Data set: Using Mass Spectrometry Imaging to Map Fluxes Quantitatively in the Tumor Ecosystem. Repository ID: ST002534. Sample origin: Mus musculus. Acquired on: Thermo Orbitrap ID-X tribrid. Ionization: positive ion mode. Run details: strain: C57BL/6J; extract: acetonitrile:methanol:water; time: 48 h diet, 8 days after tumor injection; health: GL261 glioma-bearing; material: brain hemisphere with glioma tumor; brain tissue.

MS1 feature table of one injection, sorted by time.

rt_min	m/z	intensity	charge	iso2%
0.92	309.227	6.9e4	-	-
0.92	505.303	6.6e4	-	-
0.92	67.598	4.8e4	-	-
0.92	101.060	4.2e4	-	-
0.92	434.385	4.0e4	-	-
0.92	93.040	3.8e4	-	-
0.92	460.269	3.5e4	-	-
0.92	704.577	3.4e4	-	-
0.95	502.360	7.2e4	-	-
0.95	483.318	6.2e4	-	-
0.95	118.065	4.2e4	-	-
0.98	404.356	8.0e4	-	-
0.98	114.066	5.2e4	-	-
0.98	456.396	4.2e4	-	-
0.98	80.049	3.3e4	-	-
0.98	409.364	3.3e4	-	-
1.01	503.364	7.7e4	-	-
1.01	480.309	7.6e4	-	-
1.01	405.359	7.4e4	-	-
1.01	414.389	6.7e4	-	-
1.01	381.341	6.7e4	-	-
1.01	494.324	6.5e4	-	-
1.01	454.293	6.1e4	-	-
1.01	384.351	5.3e4	-	-
1.01	105.045	5.3e4	-	-
1.01	474.268	5.1e4	-	-
1.04	171.111	4.0e4	-	-
1.06	133.085	6.3e4	-	-
1.06	332.331	4.5e4	-	-
1.06	138.091	4.1e4	-	-
1.06	116.071	2.0e4	-	-
1.06	202.180	1.9e4	-	-
1.09	104.070	7.8e4	-	-
1.09	234.161	7.7e4	-	-
1.09	236.168	7.6e4	-	-
1.09	127.072	6.3e4	-	-
1.09	146.979	6.0e4	-	-
1.09	792.629	4.3e4	-	-
1.12	427.369	8.0e4	-	-
1.12	761.567	5.3e4	1	-
